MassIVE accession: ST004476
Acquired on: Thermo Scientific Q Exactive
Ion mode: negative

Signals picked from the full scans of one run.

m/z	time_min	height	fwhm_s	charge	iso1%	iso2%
626.942	17.33	2.7e5	2	-	-	-
404.997	17.34	9.3e5	5	-	-	-
650.987	17.34	5.3e5	2	-	-	-
934.952	17.34	3.1e5	5	-	-	-
631.966	17.34	2.9e5	2	-	-	-
570.960	17.34	2.4e5	2	-	-	-
128.005	17.34	1.2e5	6	-	-	-
568.009	17.35	7.6e5	6	1	59	-
487.002	17.35	6.8e5	6	-	-	-
468.945	17.35	5.2e5	5	-	-	-
486.982	17.35	5.0e5	4	-	-	-
696.931	17.35	4.6e5	5	-	-	-
463.969	17.35	4.5e5	4	-	-	-
838.956	17.35	4.1e5	2	-	-	-
852.950	17.35	3.9e5	3	-	-	-
510.943	17.35	3.8e5	4	-	-	-
520.973	17.35	2.8e5	4	-	-	-
811.948	17.35	2.4e5	3	-	-	-
647.944	17.35	1.3e5	2	-	-	-
635.962	17.35	7.2e5	3	-	-	-
240.992	17.35	7.0e5	5	-	-	-
553.959	17.35	4.7e5	2	-	-	-
712.962	17.35	4.7e5	4	1	70	-
770.947	17.35	4.4e5	4	-	-	-
630.959	17.35	4.3e5	3	-	-	-
860.937	17.35	3.8e5	3	-	-	-
778.934	17.35	3.7e5	4	-	-	-
614.958	17.35	2.9e5	1	-	-	-
636.953	17.35	2.8e5	1	-	-	-
632.953	17.35	2.7e5	2	-	-	-
638.947	17.35	2.7e5	4	-	-	-
643.949	17.35	2.6e5	3	-	-	-
920.957	17.35	2.4e5	2	-	-	-
340.989	17.35	2.2e5	3	-	-	-
410.003	17.35	2.1e5	2	-	-	-
725.952	17.35	2.1e5	4	-	-	-
690.921	17.35	2.0e5	3	-	-	-
542.479	17.35	1.2e5	3	-	-	-
595.951	17.35	1.1e5	2	-	-	-
742.957	17.35	1.1e5	3	-	-	-
